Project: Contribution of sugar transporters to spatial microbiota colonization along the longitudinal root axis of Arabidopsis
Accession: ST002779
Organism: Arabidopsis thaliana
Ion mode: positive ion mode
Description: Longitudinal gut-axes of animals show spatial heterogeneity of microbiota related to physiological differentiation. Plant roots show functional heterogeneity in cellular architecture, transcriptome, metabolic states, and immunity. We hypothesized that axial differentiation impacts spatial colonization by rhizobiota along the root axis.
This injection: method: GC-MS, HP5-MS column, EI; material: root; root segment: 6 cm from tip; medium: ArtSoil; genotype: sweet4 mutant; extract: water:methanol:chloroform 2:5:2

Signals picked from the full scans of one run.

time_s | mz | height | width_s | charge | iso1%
325 | 262.1 | 1.0e4 | 1 | - | -
325 | 146.1 | 8.2e3 | 29 | - | -
325 | 159.1 | 6.9e3 | 2 | - | -
325 | 174.0 | 2.9e3 | 1 | - | -
325 | 161.0 | 1.6e3 | 3 | - | -
325 | 129.0 | 1.6e3 | 2 | - | -
326 | 140.0 | 2.5e3 | 2 | - | -
326 | 160.0 | 6.9e3 | 2 | - | -
328 | 198.0 | 1.4e3 | 1 | - | -
328 | 216.0 | 9.6e3 | 1 | 1 | 14
328 | 93.0 | 6.7e3 | 1 | - | -
328 | 129.0 | 1.5e3 | 7 | - | -
328 | 99.0 | 3.0e3 | 2 | - | -
329 | 89.0 | 7.1e3 | 1 | - | -
329 | 144.0 | 4.0e3 | 8 | - | -
331 | 84.1 | 1.1e4 | 1 | - | -
331 | 99.1 | 7.7e3 | 1 | - | -
331 | 98.1 | 7.1e3 | 1 | - | -
331 | 142.1 | 7.6e3 | 1 | - | -
331 | 112.1 | 3.1e3 | 2 | - | -
332 | 82.0 | 1.7e3 | 2 | - | -
332 | 155.0 | 9.2e3 | 1 | 1 | 16
332 | 81.0 | 8.3e3 | 2 | - | -
332 | 235.1 | 2.9e3 | 1 | - | -
332 | 170.0 | 2.3e3 | 1 | 1 | 18
332 | 161.0 | 1.8e3 | 1 | - | -
333 | 117.1 | 1.1e4 | 1 | - | -
334 | 89.0 | 5.0e3 | 3 | - | -
335 | 128.0 | 9.3e3 | 2 | - | -
335 | 83.0 | 3.2e3 | 2 | - | -
335 | 251.0 | 1.4e3 | 1 | 1 | 27
337 | 95.0 | 1.7e3 | 2 | - | -
338 | 144.0 | 2.2e3 | 2 | - | -
338 | 249.0 | 2.9e3 | 2 | - | -
338 | 157.1 | 2.0e3 | 2 | 1 | 19
339 | 265.0 | 4.1e3 | 1 | 1 | 24
339 | 129.0 | 2.3e3 | 3 | - | -
339 | 193.0 | 1.7e3 | 2 | - | -
340 | 84.1 | 6.6e3 | 1 | - | -
340 | 112.1 | 2.0e3 | 2 | - | -
341 | 98.1 | 3.9e3 | 1 | - | -
341 | 119.1 | 9.7e3 | 1 | - | -
341 | 204.0 | 1.3e3 | 1 | - | -
344 | 160.0 | 1.5e3 | 1 | - | -
344 | 85.1 | 8.0e3 | 2 | - | -
344 | 84.1 | 4.5e3 | 2 | - | -
344 | 99.1 | 3.6e3 | 2 | - | -
345 | 163.0 | 1.9e3 | 1 | 1 | 19
345 | 167.0 | 2.3e3 | 2 | - | -
345 | 274.0 | 1.3e3 | 1 | - | -
345 | 220.0 | 1.3e3 | 1 | - | -
345 | 154.9 | 2.0e3 | 1 | - | -
346 | 113.1 | 9.4e3 | 2 | 1 | 16
346 | 112.1 | 5.6e3 | 1 | - | -
346 | 156.0 | 1.4e3 | 1 | - | -
348 | 83.1 | 3.0e3 | 2 | - | -
348 | 171.1 | 1.5e3 | 1 | - | -
349 | 99.1 | 6.5e3 | 1 | - | -
349 | 98.1 | 5.3e3 | 2 | - | -
349 | 87.0 | 5.3e3 | 2 | - | -
349 | 129.1 | 4.1e3 | 2 | - | -
349 | 190.0 | 1.5e3 | 4 | - | -
350 | 163.0 | 1.4e3 | 1 | - | -
351 | 251.0 | 3.6e3 | 1 | 1 | 10
352 | 150.1 | 4.1e3 | 2 | - | -
352 | 151.1 | 2.3e3 | 2 | - | -
352 | 175.1 | 1.1e4 | 1 | 1 | 19
352 | 160.0 | 3.4e3 | 2 | 1 | 19
352 | 142.0 | 1.7e3 | 1 | - | -
353 | 219.1 | 2.8e3 | 1 | 1 | 22
353 | 115.0 | 3.8e3 | 2 | - | -
353 | 129.0 | 2.3e3 | 2 | - | -
355 | 179.0 | 1.6e3 | 2 | - | -
356 | 197.0 | 2.6e3 | 2 | - | -
357 | 241.0 | 3.3e3 | 1 | 1 | 19
357 | 120.0 | 3.0e3 | 1 | - | -
357 | 136.0 | 9.3e3 | 2 | - | -
357 | 137.0 | 3.0e3 | 1 | - | -
357 | 83.0 | 2.9e3 | 2 | - | -
357 | 98.0 | 2.6e3 | 2 | - | -
357 | 95.0 | 2.4e3 | 2 | - | -
357 | 65.0 | 1.5e3 | 4 | - | -
357 | 97.0 | 6.2e3 | 2 | - | -
357 | 92.0 | 2.3e3 | 2 | - | -
357 | 138.0 | 1.9e3 | 2 | - | -
357 | 99.0 | 1.9e3 | 2 | - | -
357 | 140.0 | 1.9e3 | 2 | - | -
357 | 138.9 | 1.4e3 | 2 | - | -
358 | 181.0 | 5.9e3 | 1 | 1 | 12
358 | 112.0 | 2.7e3 | 2 | - | -
358 | 179.9 | 1.4e3 | 2 | - | -
358 | 146.1 | 5.1e3 | 11 | - | -
358 | 279.0 | 7.5e3 | 1 | - | -
358 | 188.9 | 4.2e3 | 1 | - | -
358 | 265.0 | 2.9e3 | 1 | 1 | 27
358 | 280.0 | 2.5e3 | 1 | - | -
358 | 281.0 | 2.1e3 | 2 | 1 | 26
358 | 205.0 | 1.7e3 | 1 | - | -
358 | 210.9 | 1.6e3 | 1 | - | -
358 | 202.9 | 1.4e3 | 1 | - | -
